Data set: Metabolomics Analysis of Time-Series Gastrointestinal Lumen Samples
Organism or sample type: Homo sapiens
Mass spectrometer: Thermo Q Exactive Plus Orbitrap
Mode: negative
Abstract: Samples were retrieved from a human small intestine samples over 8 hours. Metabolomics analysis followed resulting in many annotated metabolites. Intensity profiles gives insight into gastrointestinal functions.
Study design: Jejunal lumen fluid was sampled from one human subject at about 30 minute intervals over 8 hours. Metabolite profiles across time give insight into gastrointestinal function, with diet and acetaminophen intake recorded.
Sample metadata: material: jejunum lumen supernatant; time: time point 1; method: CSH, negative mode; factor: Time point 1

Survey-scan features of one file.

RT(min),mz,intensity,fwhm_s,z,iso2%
1.60,124.9666,2.2e5,41,-,-
1.60,445.2198,1.0e5,3,-,-
1.63,137.0258,3.7e5,8,-,-
1.63,336.9628,1.0e5,5,-,-
1.63,298.1287,7.9e4,4,-,-
1.65,483.2977,1.6e5,4,-,-
1.66,234.9195,3.3e5,152,-,-
1.66,299.0048,1.1e5,4,-,-
1.66,395.2185,2.2e5,3,-,-
1.66,186.1122,9.6e4,2,-,-
1.66,411.1991,8.6e4,3,-,-
1.66,211.0659,8.3e4,12,-,-
1.67,409.2036,3.0e5,3,-,-
1.67,213.0216,1.2e5,5,-,-
1.67,487.1807,9.1e4,3,-,-
1.68,116.0237,9.7e4,4,-,-
1.69,178.9436,9.9e4,3,-,-
1.69,215.0805,6.1e4,10,-,-
1.69,341.2681,2.7e5,3,-,-
1.69,212.9263,2.5e5,4,-,-
1.69,434.8598,9.1e4,4,-,-
1.70,312.8970,9.2e4,3,-,-
1.70,143.0697,8.0e4,4,-,-
1.71,305.0217,9.1e4,3,-,-
1.71,201.0240,8.4e4,4,-,-
1.72,316.9224,8.8e4,6,-,-
1.72,212.0514,2.3e5,27,-,-
1.72,213.0182,1.3e5,4,-,-
1.73,527.3238,1.4e5,3,-,-
1.73,382.9135,8.0e4,5,-,-
1.74,240.8693,1.0e5,6,-,-
1.74,116.9328,9.6e4,5,-,-
1.74,175.9516,9.1e4,11,-,-
1.74,232.9781,3.6e5,154,-,-
1.74,137.0258,3.3e5,3,-,-
1.74,393.2941,8.2e4,10,-,-
1.75,253.2161,1.9e5,3,-,-
1.75,544.3152,1.6e5,2,-,-
1.75,214.0647,1.3e5,3,-,-
1.75,238.8692,8.3e4,15,-,-
1.76,650.3627,1.9e5,3,-,-
1.76,332.2691,1.3e5,4,-,-
1.76,570.3399,1.1e5,3,1,-
1.76,636.3470,5.9e4,2,-,-
1.77,241.2159,1.9e5,4,-,-
1.77,494.3231,1.3e5,3,-,-
1.77,370.2424,1.3e5,3,-,-
1.77,393.2832,1.1e5,3,-,-
1.77,116.0237,1.0e5,4,-,-
1.78,212.0958,2.0e5,8,-,-
1.78,141.9808,1.2e5,4,-,-
1.78,405.2394,1.2e5,4,-,-
1.78,215.0809,1.0e5,8,-,-
1.78,211.2257,2.1e5,5,-,-
1.78,220.0188,1.7e5,10,-,-
1.78,409.2429,9.2e4,7,-,-
1.78,146.0230,8.1e4,3,-,-
1.79,173.9559,4.2e5,137,1,-
1.79,139.0053,3.4e5,4,-,-
1.79,212.9264,2.5e5,5,-,-
1.79,172.9521,5.8e4,20,-,-
1.80,287.9101,1.0e5,6,-,-
1.81,313.2161,3.0e5,4,-,-
1.81,297.9963,9.8e4,7,-,-
1.81,315.9256,8.9e4,4,-,-
1.81,303.2316,1.3e5,3,-,-
1.81,164.0450,8.3e4,7,-,-
1.83,214.0643,1.1e5,2,-,-
1.83,172.9607,5.7e4,4,-,-
1.83,140.9815,1.0e5,2,-,-
1.84,311.9003,8.6e4,7,-,-
1.86,137.0258,3.5e5,10,-,-
1.86,204.9693,8.4e4,2,-,-
1.86,215.0806,1.1e5,4,-,-
1.86,227.2005,8.7e4,9,-,-
1.87,286.9726,8.5e4,5,-,-
1.87,211.0659,7.7e4,11,-,-
1.88,135.0341,2.4e5,19,-,-
1.88,157.0141,9.5e4,2,-,-
1.89,139.0053,3.0e5,5,-,-
1.89,204.9399,8.8e4,5,-,-
1.89,242.9842,8.6e4,4,-,-
1.89,440.9473,8.4e4,4,-,-
1.89,316.9223,7.3e4,10,-,-
1.89,142.0393,9.6e4,8,-,-
1.90,237.8701,1.1e5,3,-,-
1.90,172.9607,5.7e4,11,-,-
1.91,181.0078,9.2e4,5,-,-
1.92,382.9135,9.3e4,3,-,-
1.92,328.9831,9.5e4,19,-,-
1.92,215.0807,7.1e4,2,-,-
1.93,354.0896,8.2e4,2,-,-
1.94,391.2508,1.2e5,3,-,-
1.94,474.8518,1.2e5,3,-,-
1.94,300.9109,9.4e4,3,-,-
1.94,286.9724,9.4e4,7,-,-
1.95,155.9453,2.9e5,136,-,-
1.95,137.0258,2.8e5,4,-,-
1.95,418.9114,1.1e5,6,-,-
1.97,214.0645,1.2e5,4,-,-
1.97,227.2004,9.5e4,4,-,-
1.97,236.9154,8.1e4,9,-,-
1.97,215.0667,7.3e4,6,-,-
1.98,204.9692,1.0e5,2,-,-
1.99,139.0052,2.7e5,2,-,-
2.00,212.0991,1.6e5,10,-,-
2.00,276.9417,1.0e5,3,-,-
2.00,305.0221,8.1e4,3,-,-
2.00,214.0647,1.2e5,4,-,-
2.01,139.0054,3.1e5,3,-,-
2.01,213.1351,1.3e5,8,-,-
2.01,215.0806,7.0e4,2,-,-
2.02,201.0241,9.1e4,3,-,-
2.02,393.2937,1.0e5,6,-,-
2.02,239.0586,8.1e4,3,-,-
2.04,116.9708,2.8e5,15,-,-
2.04,496.8882,7.8e4,9,-,-
2.04,316.9223,9.3e4,4,-,-
2.05,212.1026,1.7e5,2,-,-
2.05,212.0481,1.5e5,4,-,-
2.05,213.0216,1.2e5,4,-,-
2.05,381.0076,8.2e4,7,-,-
2.08,137.0258,2.9e5,4,-,-
2.08,352.9276,9.1e4,3,-,-
2.09,135.0341,2.5e5,12,-,-
2.09,143.1061,1.6e5,17,-,-
2.09,212.9263,2.7e5,9,-,-
2.09,211.2257,2.0e5,6,-,-
2.10,178.9436,9.1e4,7,-,-
2.10,212.1090,6.8e4,4,-,-
2.11,137.0258,3.4e5,2,-,-
2.12,393.2828,1.1e5,7,-,-
2.13,215.0808,9.8e4,2,-,-
2.14,396.9290,1.7e5,11,-,-
2.14,116.9708,2.9e5,17,-,-
2.14,212.1024,8.4e4,4,-,-
2.15,236.9702,9.8e4,8,-,-
2.15,298.1289,9.6e4,4,-,-
2.15,227.2005,7.3e4,4,-,-
2.16,463.3264,1.4e5,4,-,-
2.16,316.9225,9.2e4,4,-,-
2.16,181.0077,6.6e4,12,-,-
2.16,215.0668,5.7e4,4,-,-
2.17,118.9678,1.1e5,4,-,-
2.18,303.1438,1.0e5,2,-,-
2.19,137.0259,3.4e5,11,-,-
2.19,414.8857,1.5e5,13,-,-
2.20,211.0659,7.8e4,6,-,-
2.21,139.0054,3.2e5,5,-,-
2.21,214.0647,9.9e4,3,-,-
2.21,136.9351,9.2e4,3,-,-
2.24,215.0810,9.0e4,6,-,-
2.25,212.0991,1.7e5,7,-,-
2.25,381.0078,1.0e5,1,-,-
2.25,328.9832,1.0e5,6,-,-
2.25,197.0472,9.8e4,2,-,-
2.25,496.8883,9.3e4,5,-,-
2.25,393.2939,8.7e4,2,-,-
2.27,364.8880,1.0e5,7,-,-
2.28,409.2432,8.6e4,4,-,-
2.31,116.9269,1.7e5,13,-,-
2.32,332.2694,1.3e5,7,-,-
2.32,316.2089,1.2e5,3,-,-
2.32,303.1439,1.0e5,3,-,-
2.33,212.9260,2.2e5,4,-,-
2.33,422.2558,1.1e5,3,-,-
2.33,326.2379,1.1e5,2,-,-
2.33,178.9436,8.6e4,10,-,-
2.34,354.2382,4.5e5,3,1,75
2.34,440.2824,7.1e4,3,-,-
2.34,429.1962,2.9e5,4,-,-
2.34,355.2107,2.8e5,3,-,-
2.34,587.5052,1.6e5,3,1,-
2.34,213.1353,1.5e5,7,-,-
2.34,511.4706,1.4e5,2,-,-
2.34,432.2152,1.3e5,3,-,-
2.35,176.9477,4.2e5,11,-,-
2.35,323.2187,3.3e5,4,-,-
2.35,313.1903,2.8e5,4,-,-
2.35,227.2005,1.3e5,4,-,-
2.35,215.0808,7.0e4,3,-,-
2.35,358.2296,6.9e4,2,-,-
2.35,154.9423,6.7e4,5,-,-
2.36,137.0258,3.3e5,6,-,-
2.36,533.4527,1.4e5,3,-,-
2.36,295.2242,7.1e4,2,-,-
2.36,413.2206,6.9e4,2,-,-
2.36,419.2374,2.7e5,4,-,-
2.36,301.2371,1.4e5,3,-,-
2.36,116.9328,6.7e4,3,-,-
2.38,135.0343,2.2e5,6,-,-
2.39,119.0234,6.0e4,8,-,-
2.40,212.0451,1.3e5,6,-,-
2.40,172.9608,6.3e4,9,-,-
2.41,212.0515,2.3e5,26,-,-
2.41,144.9730,1.4e5,4,-,-
2.42,310.9009,2.6e5,60,-,-
2.42,212.0991,1.8e5,7,-,-
2.42,215.0808,8.9e4,4,-,-
2.43,118.0282,1.0e5,3,-,-
2.44,142.9772,2.6e5,4,-,-
2.45,202.9443,2.1e5,16,-,-
2.45,213.0876,1.4e5,7,-,-
2.45,118.9679,1.0e5,4,-,-
2.45,227.2005,9.0e4,5,-,-
2.46,215.0809,8.9e4,2,-,-
2.46,286.9726,9.5e4,4,-,-
2.46,172.9521,5.9e4,10,-,-
2.47,236.9702,9.2e4,4,-,-
2.47,200.9484,8.6e4,10,-,-
2.48,391.3021,5.9e4,16,-,-
2.48,201.0241,1.0e5,8,-,-
2.49,144.9730,1.4e5,7,-,-
2.49,215.0808,7.6e4,3,-,-
2.49,204.9691,7.1e4,24,-,-
2.51,389.2893,1.1e5,4,-,-
2.51,434.8595,9.2e4,5,-,-
2.51,393.2831,1.4e5,3,-,-
2.51,418.9115,1.3e5,5,-,-
2.52,240.8691,7.6e4,4,-,-
2.52,270.9415,5.5e4,3,-,-
2.53,137.0258,3.3e5,8,-,-
2.53,114.9346,1.3e5,2,-,-
2.54,135.0342,2.3e5,6,-,-
2.54,292.9447,1.9e5,16,-,-
2.54,172.9607,5.9e4,6,-,-
2.55,116.9708,2.7e5,35,-,-
2.55,234.9743,2.6e5,33,-,-
2.55,288.2916,1.7e5,4,-,-
2.57,377.2348,1.2e5,2,-,-
2.58,474.8519,1.1e5,9,-,-
2.58,363.2504,1.6e5,3,-,-
2.58,215.0802,8.7e4,3,-,-
2.59,181.0078,9.2e4,12,-,-
2.59,212.9257,3.2e5,5,-,-
2.59,211.2267,2.6e5,2,-,-
2.59,213.0861,1.8e5,3,-,-
2.59,213.0888,1.6e5,3,-,-
2.59,212.1095,1.1e5,4,-,-
2.60,496.8882,9.5e4,3,-,-
2.61,478.9319,9.5e4,3,-,-
2.62,339.2314,2.8e5,2,-,-
2.62,215.0809,6.0e4,3,-,-
2.62,242.9843,9.6e4,11,-,-
2.62,212.0409,8.8e4,4,-,-
2.62,212.1055,8.6e4,7,-,-
2.63,505.3732,1.2e5,5,-,-
2.64,212.0479,1.8e5,3,-,-
2.65,389.2894,3.9e5,3,1,-
2.65,215.0668,6.9e4,6,-,-
2.66,653.4040,1.8e5,2,1,-
2.66,146.0231,7.9e4,7,-,-
2.67,212.1343,4.4e5,4,-,-
2.67,374.8931,1.9e5,6,-,-
2.67,200.9484,9.2e4,2,-,-
2.67,300.9109,9.1e4,9,-,-
2.68,269.2477,2.2e5,6,-,-
2.69,137.0259,3.2e5,6,-,-
2.69,212.0446,1.3e5,6,-,-
2.69,286.9724,9.3e4,2,-,-
2.70,282.2507,1.8e5,5,-,-
2.71,415.3049,4.3e5,3,1,-
2.71,212.0992,1.8e5,5,-,-
2.71,391.2614,1.7e5,3,-,-
2.72,156.9958,1.4e5,7,-,-
2.73,213.1336,1.4e5,5,-,-
2.73,114.9346,1.2e5,4,-,-
2.73,172.9607,6.6e4,4,-,-
2.73,215.0806,6.1e4,4,-,-
2.74,246.9800,1.6e5,7,-,-
2.74,336.9630,1.6e5,3,-,-
2.75,262.0199,2.1e5,12,-,-
2.75,316.9224,8.7e4,8,-,-
2.75,172.9531,6.8e4,4,-,-
2.76,212.0482,1.2e5,5,-,-
2.76,137.0258,3.1e5,2,-,-
2.76,135.0340,2.4e5,5,-,-
2.76,214.0647,9.3e4,4,-,-
2.77,215.0808,1.0e5,4,-,-
2.77,434.8598,9.1e4,9,-,-
2.78,213.1350,1.5e5,14,-,-
2.78,292.8903,3.1e5,41,-,-
2.78,382.9133,9.3e4,7,-,-
2.78,440.9473,8.4e4,3,-,-
2.79,233.9228,2.1e5,136,-,-
2.79,364.8877,1.3e5,3,-,-
2.79,212.0448,1.1e5,6,-,-
2.79,297.9965,1.1e5,5,-,-
2.79,268.9002,1.1e5,5,-,-
2.79,201.0241,1.0e5,3,-,-
2.79,194.9047,1.0e5,2,-,-
2.79,316.1031,8.9e4,4,-,-
2.80,212.1026,1.0e5,3,-,-
2.80,247.0167,5.6e4,3,-,-
2.80,137.0258,2.9e5,2,-,-
2.80,141.9809,9.3e4,3,-,-
2.82,116.9269,1.6e5,6,-,-
2.83,401.2892,1.4e5,2,-,-
2.84,135.0341,1.8e5,2,-,-
2.84,391.2615,2.5e5,3,-,-
2.85,218.0052,1.0e5,8,-,-
2.85,139.0054,3.3e5,3,-,-
2.85,414.8857,1.7e5,14,-,-
2.85,351.2505,9.7e4,2,-,-
2.86,434.9307,5.5e4,4,-,-
2.87,148.1115,1.6e5,4,-,-
2.87,215.0810,8.4e4,5,-,-
2.87,227.2005,7.8e4,9,-,-
2.87,334.1054,5.9e4,6,-,-
2.88,137.0258,2.8e5,4,-,-
2.89,212.1349,3.2e5,3,-,-
2.89,370.8674,1.1e5,3,-,-
2.89,142.0394,9.1e4,5,-,-
2.89,211.2258,2.0e5,6,-,-
2.91,236.9702,1.0e5,4,-,-
2.91,265.1466,8.7e4,2,-,-
2.92,137.0258,2.9e5,3,-,-
2.92,209.9331,1.3e5,2,-,-
2.93,299.0049,1.3e5,5,-,-
2.94,212.0479,2.1e5,5,-,-
2.94,316.9226,5.8e4,3,-,-
2.94,115.9190,9.1e4,3,-,-
2.95,137.0259,3.2e5,7,-,-
2.95,269.2476,2.7e5,3,-,-
2.97,175.9516,1.1e5,3,-,-
2.97,154.9422,5.9e4,4,-,-
2.97,215.0811,8.8e4,3,-,-
2.98,213.0180,1.2e5,2,-,-
2.98,697.4305,5.8e4,2,-,-
2.98,116.9708,2.2e5,5,-,-
2.98,212.0993,1.9e5,8,-,-
2.98,447.2166,1.1e5,3,-,-
2.98,364.8879,1.1e5,2,-,-
2.98,156.9794,5.6e4,7,-,-
2.99,288.9077,3.8e5,40,-,-
3.00,135.0342,2.1e5,8,-,-
3.00,215.0032,3.7e5,42,-,-
3.00,172.9607,6.3e4,13,-,-
3.01,445.2197,2.3e5,14,1,-
3.01,409.2430,1.4e5,6,-,-
3.01,469.2639,2.9e5,20,1,-
3.01,394.2612,1.6e5,4,-,-
3.01,474.8518,5.6e4,12,-,-
3.02,481.3284,3.8e5,2,-,-
3.02,212.0958,3.3e5,16,-,-
3.02,439.2820,2.2e5,2,-,-
3.02,332.2692,2.0e5,4,-,-
3.02,159.9740,1.6e5,5,-,-
3.04,695.5626,4.4e5,2,-,-
3.04,344.1343,2.5e5,3,-,-
3.04,396.9290,2.3e5,8,-,-
3.04,358.9445,2.1e5,4,-,-
3.04,418.9114,1.9e5,4,-,-
3.04,298.1288,1.8e5,3,-,-
3.04,440.9473,1.2e5,7,-,-
3.04,276.9418,1.2e5,5,-,-
3.04,492.3594,1.1e5,3,-,-
3.05,212.0548,4.2e5,48,-,-
3.05,314.9265,3.3e5,87,-,-
3.05,121.0278,7.9e4,6,-,-
3.06,254.9598,3.0e5,50,-,-
3.06,211.2257,2.2e5,5,-,-
3.06,218.0052,9.9e4,16,-,-
3.06,464.3287,4.3e5,4,-,-
3.06,369.2992,2.4e5,2,-,-
3.06,197.0471,1.9e5,4,-,-
3.06,383.1735,9.9e4,4,-,-
3.07,336.9627,2.0e5,4,-,-
3.07,336.9085,1.6e5,6,-,-
3.08,325.1829,2.5e5,9,-,-
3.08,439.2818,2.3e5,2,-,-
3.08,482.3304,7.5e4,2,-,-
3.09,135.0341,2.0e5,2,-,-
3.09,171.1375,1.6e5,3,-,-
3.09,268.9001,1.1e5,5,-,-
3.10,469.2639,3.2e5,8,-,-
3.10,446.2221,1.1e5,2,-,-
3.10,175.9516,6.1e4,5,-,-
3.10,310.9009,2.7e5,6,-,-
3.10,297.9964,1.3e5,5,-,-
3.10,300.9109,1.2e5,2,-,-
3.11,232.9780,2.9e5,7,-,-
3.11,212.0515,2.0e5,4,-,-
3.11,369.2995,1.6e5,2,-,-
3.11,447.2167,1.5e5,3,-,-
3.11,292.9447,1.4e5,6,-,-
3.11,142.9773,1.2e5,2,-,-
3.11,116.0238,9.5e4,2,-,-
3.11,236.9702,5.7e4,5,-,-
3.12,215.0032,3.2e5,8,-,-
3.12,173.9559,3.1e5,8,1,-
3.12,135.0341,2.1e5,2,-,-
3.12,214.0646,9.9e4,3,-,-
3.12,215.0811,9.7e4,3,-,-
3.12,213.0200,1.5e5,18,-,-
3.12,209.9331,1.4e5,4,-,-
3.12,353.0866,1.1e5,4,-,-
3.12,201.0241,1.0e5,3,-,-
3.13,212.0481,1.6e5,4,-,-
3.13,470.2664,1.1e5,5,-,-
